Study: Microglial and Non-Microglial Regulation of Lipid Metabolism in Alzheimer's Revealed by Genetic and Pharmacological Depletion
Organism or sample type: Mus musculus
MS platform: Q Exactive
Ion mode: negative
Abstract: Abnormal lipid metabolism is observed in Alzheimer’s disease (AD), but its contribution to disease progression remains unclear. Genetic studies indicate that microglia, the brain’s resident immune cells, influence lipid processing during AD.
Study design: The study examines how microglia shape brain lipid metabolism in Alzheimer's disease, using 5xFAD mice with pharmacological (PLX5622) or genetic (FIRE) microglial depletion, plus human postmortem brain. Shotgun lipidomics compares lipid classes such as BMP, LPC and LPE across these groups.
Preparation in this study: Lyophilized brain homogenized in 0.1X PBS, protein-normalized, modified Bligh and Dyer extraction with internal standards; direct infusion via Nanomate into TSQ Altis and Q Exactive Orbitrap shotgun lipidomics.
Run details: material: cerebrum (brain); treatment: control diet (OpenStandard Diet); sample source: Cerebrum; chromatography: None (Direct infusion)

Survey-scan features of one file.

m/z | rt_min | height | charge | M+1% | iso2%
820.948 | 3.26 | 3.1e4 | - | - | -
794.948 | 3.26 | 2.8e4 | - | - | -
810.437 | 3.27 | 5.7e4 | - | - | -
886.605 | 3.27 | 4.4e4 | - | - | -
833.928 | 3.27 | 4.1e4 | - | - | -
695.907 | 3.27 | 3.8e4 | - | - | -
621.452 | 3.27 | 3.4e4 | - | - | -
796.938 | 3.27 | 2.7e4 | - | - | -
684.539 | 3.28 | 8.0e4 | - | - | -
957.921 | 3.28 | 7.9e4 | - | - | -
773.530 | 3.28 | 6.8e4 | - | - | -
739.508 | 3.28 | 6.3e4 | - | - | -
806.530 | 3.28 | 6.1e4 | - | - | -
622.956 | 3.28 | 5.6e4 | - | - | -
764.522 | 3.28 | 5.4e4 | - | - | -
580.270 | 3.28 | 5.0e4 | - | - | -
842.588 | 3.28 | 5.0e4 | - | - | -
703.192 | 3.28 | 4.6e4 | - | - | -
795.442 | 3.28 | 4.5e4 | - | - | -
679.358 | 3.28 | 4.4e4 | - | - | -
746.486 | 3.28 | 4.2e4 | - | - | -
828.623 | 3.28 | 3.9e4 | - | - | -
749.531 | 3.28 | 3.9e4 | - | - | -
792.542 | 3.28 | 3.7e4 | - | - | -
606.944 | 3.28 | 3.7e4 | - | - | -
744.553 | 3.28 | 3.6e4 | - | - | -
787.394 | 3.28 | 3.4e4 | - | - | -
942.806 | 3.28 | 3.2e4 | - | - | -
776.558 | 3.28 | 3.2e4 | - | - | -
772.396 | 3.28 | 3.1e4 | - | - | -
587.502 | 3.29 | 5.9e4 | - | - | -
566.521 | 3.29 | 4.8e4 | - | - | -
800.930 | 3.29 | 4.1e4 | - | - | -
742.441 | 3.29 | 4.1e4 | - | - | -
653.299 | 3.29 | 3.8e4 | - | - | -
693.943 | 3.29 | 3.1e4 | - | - | -
976.782 | 3.29 | 3.0e4 | - | - | -
763.943 | 3.30 | 3.1e4 | - | - | -
788.941 | 3.30 | 2.6e4 | - | - | -
693.386 | 3.30 | 2.5e4 | - | - | -
879.604 | 3.31 | 2.7e4 | - | - | -
850.927 | 3.32 | 3.2e4 | - | - | -
825.434 | 3.34 | 3.1e4 | - | - | -
568.967 | 3.34 | 2.9e4 | - | - | -
664.346 | 3.34 | 2.6e4 | - | - | -
735.978 | 3.35 | 3.7e4 | - | - | -
670.957 | 3.35 | 3.4e4 | - | - | -
875.430 | 3.35 | 2.2e4 | - | - | -
630.376 | 3.36 | 5.8e4 | - | - | -
994.882 | 3.36 | 3.9e4 | - | - | -
694.542 | 3.36 | 3.0e4 | - | - | -
777.902 | 3.36 | 2.9e4 | - | - | -
804.953 | 3.36 | 2.8e4 | - | - | -
619.365 | 3.36 | 2.2e4 | - | - | -
672.878 | 3.37 | 2.7e4 | - | - | -
739.001 | 3.38 | 3.8e4 | - | - | -
807.931 | 3.38 | 3.8e4 | - | - | -
789.475 | 3.38 | 3.6e4 | - | - | -
940.924 | 3.38 | 3.5e4 | - | - | -
710.372 | 3.38 | 2.7e4 | - | - | -
989.087 | 3.38 | 2.6e4 | - | - | -
794.948 | 3.38 | 2.6e4 | - | - | -
748.985 | 3.38 | 6.2e4 | 2 | 52 | -
557.308 | 3.38 | 4.8e4 | - | - | -
747.978 | 3.38 | 4.8e4 | - | - | -
854.494 | 3.38 | 3.8e4 | - | - | -
879.604 | 3.38 | 3.7e4 | - | - | -
650.545 | 3.38 | 3.6e4 | - | - | -
633.331 | 3.38 | 3.6e4 | - | - | -
669.456 | 3.38 | 3.5e4 | - | - | -
760.485 | 3.38 | 3.4e4 | - | - | -
782.432 | 3.38 | 3.2e4 | - | - | -
649.360 | 3.38 | 3.2e4 | - | - | -
564.534 | 3.38 | 3.1e4 | - | - | -
604.324 | 3.38 | 2.9e4 | - | - | -
621.287 | 3.38 | 2.5e4 | - | - | -
704.959 | 3.38 | 2.5e4 | - | - | -
770.504 | 3.38 | 2.3e4 | - | - | -
944.108 | 3.39 | 3.0e4 | - | - | -
761.949 | 3.39 | 2.6e4 | - | - | -
812.540 | 3.40 | 6.8e4 | - | - | -
787.394 | 3.40 | 2.5e4 | - | - | -
786.563 | 3.41 | 2.8e4 | - | - | -
875.429 | 3.44 | 3.7e4 | - | - | -
584.812 | 3.44 | 3.2e4 | - | - | -
679.164 | 3.44 | 3.0e4 | - | - | -
808.547 | 3.45 | 8.4e4 | - | - | -
674.946 | 3.45 | 6.8e4 | - | - | -
761.993 | 3.45 | 5.9e4 | - | - | -
767.936 | 3.45 | 5.5e4 | - | - | -
739.001 | 3.45 | 5.5e4 | - | - | -
911.889 | 3.45 | 5.4e4 | - | - | -
860.590 | 3.45 | 5.2e4 | - | - | -
585.311 | 3.45 | 5.1e4 | - | - | -
700.537 | 3.45 | 3.7e4 | - | - | -
644.385 | 3.45 | 3.6e4 | - | - | -
925.428 | 3.45 | 3.2e4 | - | - | -
944.822 | 3.45 | 3.1e4 | - | - | -
834.485 | 3.45 | 2.7e4 | - | - | -
780.516 | 3.45 | 8.5e4 | - | - | -
